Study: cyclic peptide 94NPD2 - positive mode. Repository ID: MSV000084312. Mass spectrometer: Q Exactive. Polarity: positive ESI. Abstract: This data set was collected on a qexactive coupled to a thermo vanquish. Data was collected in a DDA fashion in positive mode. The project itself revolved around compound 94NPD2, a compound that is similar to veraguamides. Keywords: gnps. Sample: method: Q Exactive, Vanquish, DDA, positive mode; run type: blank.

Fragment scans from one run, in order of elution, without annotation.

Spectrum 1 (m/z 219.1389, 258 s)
ProductMz  I
57.070     4
90.977     100
105.034    3
154.942    9
172.953    35
174.985    4
190.963    9
203.143    4
205.122    3
219.139    51

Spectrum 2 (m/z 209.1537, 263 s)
ProductMz  I
57.070     2
80.948     2
84.960     46
85.963     4
86.956     2
95.085     1
102.970    9
107.086    2
109.101    1
117.959    2
120.981    2
121.102    1
125.986    2
133.102    2
143.997    12
145.000    5
146.030    5
149.060    2
151.039    2
151.076    2
151.112    2
162.008    2
175.955    2
186.965    2
193.122    2
209.154    100

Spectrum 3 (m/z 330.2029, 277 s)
ProductMz  I
58.939     4
66.004     4
90.977     6
98.984     100
106.086    4
112.105    4
124.087    71
126.880    4
148.086    5
154.873    6
165.114    67
166.097    10
174.992    6
176.988    5
207.124    84
208.128    6
314.996    5

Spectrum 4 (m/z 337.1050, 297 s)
ProductMz  I
57.034     4
59.050     3
97.899     3
123.080    3
162.096    3
299.060    7
337.105    100

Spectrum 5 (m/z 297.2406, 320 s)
ProductMz  I
51.916     3
55.055     7
57.070     22
67.055     10
69.070     23
71.086     10
80.948     5
81.070     36
83.086     7
85.065     5
85.101     4
87.044     4
93.070     7
95.049     18
95.086     26
97.065     7
97.101     21
107.085    7
109.101    20
111.117    6
119.085    6
121.101    9
123.117    17
125.096    5
135.117    9
137.132    6
149.132    5
151.113    4
162.997    6
183.138    20
256.264    16
279.232    39
297.240    100

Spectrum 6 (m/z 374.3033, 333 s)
ProductMz  I
57.070     3
59.061     1
64.978     2
71.086     1
78.939     1
83.086     2
89.059     2
90.977     2
97.101     2
109.101    2
333.222    3
335.240    4
374.303    100

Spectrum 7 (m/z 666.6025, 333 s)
ProductMz  I
153.003    12
155.019    20
171.014    100
172.014    10
173.011    4
391.306    12
392.308    4
643.588    5

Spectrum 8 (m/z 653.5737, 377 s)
ProductMz  I
64.978     5
153.004    9
155.019    8
167.019    14
169.035    32
171.014    65
172.014    4
185.030    100
186.030    7
203.874    4
395.166    5
408.947    4
653.571    62

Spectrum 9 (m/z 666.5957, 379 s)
ProductMz  I
59.050     4
87.044     9
153.003    13
155.019    23
171.014    100
172.014    12
173.010    4
391.306    15
392.308    6
407.301    4
643.591    5

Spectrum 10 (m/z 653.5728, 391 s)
ProductMz  I
56.987     3
59.050     4
64.978     5
88.960     3
116.846    3
119.086    4
155.019    14
167.019    19
169.035    21
171.014    55
185.030    100
186.030    8
281.014    3
653.571    79

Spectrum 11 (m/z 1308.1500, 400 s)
ProductMz  I
91.058     5
252.162    3
262.802    3
665.570    100
666.571    41
667.573    13
804.734    4
843.961    4
1031.083   3
1145.403   3
1232.587   4

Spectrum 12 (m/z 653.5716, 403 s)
ProductMz  I
59.050     7
73.029     5
94.070     4
103.046    4
115.075    5
155.020    9
167.019    17
169.035    30
171.014    56
178.044    4
185.030    100
186.028    5
353.400    4
365.703    5
447.347    5
479.939    5
490.420    4
643.982    4
653.572    86

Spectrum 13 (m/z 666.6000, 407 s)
ProductMz  I
59.050     5
87.044     12
153.003    11
155.019    19
171.014    100
172.014    11
173.009    3
391.306    12
392.309    5
643.583    6
644.594    4

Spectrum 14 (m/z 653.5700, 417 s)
ProductMz  I
59.050     6
64.978     12
87.044     4
142.096    3
153.004    4
155.019    11
167.019    15
169.035    25
171.014    57
172.013    4
185.030    100
186.030    6
324.811    3
363.349    3
435.030    3
653.574    58

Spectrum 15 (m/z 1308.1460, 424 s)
ProductMz  I
80.096     3
91.057     6
158.833    3
173.917    4
355.070    5
665.570    100
666.575    41
667.574    12

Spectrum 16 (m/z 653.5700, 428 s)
ProductMz  I
133.003    4
153.004    6
155.019    8
167.019    21
169.035    29
171.014    54
175.885    4
185.030    100
186.029    7
196.114    4
419.299    4
503.736    4
587.545    18
653.572    84

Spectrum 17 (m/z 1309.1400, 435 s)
ProductMz  I
87.044     3
91.057     6
338.284    3
355.070    3
458.976    3
665.569    100
666.573    81
667.572    21

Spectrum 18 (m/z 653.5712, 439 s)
ProductMz  I
64.978     4
90.977     3
119.086    4
153.003    3
155.019    10
167.019    16
169.035    32
170.035    4
171.014    57
172.014    4
185.030    100
186.031    6
653.572    69

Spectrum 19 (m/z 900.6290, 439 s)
ProductMz  I
87.044     13
91.057     14
147.120    24
197.011    5
198.991    6
213.007    17
214.986    16
229.001    49
230.002    5
232.996    6
240.982    4
247.012    7
254.963    14
254.999    6
267.091    5
268.978    7
281.106    7
283.083    5
307.212    7
325.077    6
409.173    4
433.298    100
434.300    40
435.300    7
447.348    6
472.863    4
493.264    6
509.294    7
579.372    6

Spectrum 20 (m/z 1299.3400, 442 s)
ProductMz  I
73.047     28
91.058     100
92.057     7
92.062     4
93.054     12
149.045    6
167.056    27
168.057    3
225.044    10
239.095    11
268.978    4
285.008    19
286.009    11
287.007    16
299.062    25
300.062    15
301.060    15
302.059    3
355.069    25
356.071    25
357.068    26
358.069    11
359.029    19
359.066    5
360.030    14
361.025    17
362.028    7
371.101    6
373.099    3
429.089    4
430.089    7
431.087    10
432.086    4
447.346    6

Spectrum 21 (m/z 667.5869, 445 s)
ProductMz  I
87.044     11
153.003    9
155.019    19
156.019    5
171.014    100
172.014    19
173.011    11
391.306    10
392.307    8
643.587    5
644.589    4

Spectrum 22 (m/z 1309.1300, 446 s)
ProductMz  I
66.073     3
91.058     39
167.055    4
207.815    3
225.044    3
279.032    4
285.008    13
299.061    15
303.021    5
355.071    19
356.072    5
357.066    4
359.029    17
360.025    5
665.571    100
666.574    73
667.578    32
869.049    4
1197.824   4

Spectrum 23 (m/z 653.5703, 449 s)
ProductMz  I
64.978     7
153.004    7
155.019    10
167.019    17
169.035    21
171.014    46
185.030    100
186.030    5
653.572    56

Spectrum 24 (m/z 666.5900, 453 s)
ProductMz  I
59.050     3
87.044     9
153.003    11
155.019    24
171.014    100
172.014    11
173.011    4
391.306    13
392.307    5
643.589    6
644.591    3

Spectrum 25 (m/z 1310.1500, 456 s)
ProductMz  I
79.974     3
87.044     5
91.057     16
93.983     4
96.970     4
239.177    5
285.008    5
299.062    7
355.069    6
356.075    6
538.350    4
665.570    77
666.573    100
667.571    61
709.104    6

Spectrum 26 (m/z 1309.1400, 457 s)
ProductMz  I
91.058     19
299.060    10
300.025    3
355.070    11
356.072    4
357.069    4
359.030    5
665.570    100
666.573    63
667.572    23
668.571    4
1011.731   4
1071.578   4

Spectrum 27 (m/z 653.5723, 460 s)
ProductMz  I
64.978     6
153.004    8
155.020    12
167.019    15
169.035    28
171.014    47
172.014    3
185.030    100
186.031    11
653.573    78

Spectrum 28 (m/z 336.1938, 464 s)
ProductMz  I
59.931     6
107.060    6
124.087    7
148.087    4
149.071    9
171.878    7
182.870    7
186.885    3
188.881    11
204.875    4
204.895    6
206.891    24
213.114    26
214.860    4
218.869    3
222.887    8
230.141    3
230.874    12
231.875    8
232.871    64
233.871    3
250.882    7
254.140    5
254.854    4
270.870    9
271.870    17
272.866    76
273.867    7
288.880    10
289.880    20
290.876    87
291.878    7
295.884    5
296.151    3
313.893    3
336.193    100

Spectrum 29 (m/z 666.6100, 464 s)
ProductMz  I
91.058     7
153.004    11
155.019    22
171.014    100
172.014    11
173.011    4
359.028    4
391.307    20
392.307    7
407.300    4
643.592    8
644.590    6

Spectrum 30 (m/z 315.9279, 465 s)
ProductMz  I
84.960     42
113.964    19
116.972    23
151.940    20
194.911    20
196.907    23
208.884    31
209.875    36
211.892    17
212.922    22
214.917    18
218.868    24
221.877    21
224.923    19
226.918    26
236.879    100
238.879    21
239.887    56
241.883    21
244.893    19
246.863    25
250.901    36
251.866    75
252.846    25
252.895    40
253.847    23
268.912    50
269.872    35
269.900    62
270.861    44
270.908    67
271.856    62
271.894    18
292.913    78
293.914    19
294.910    27
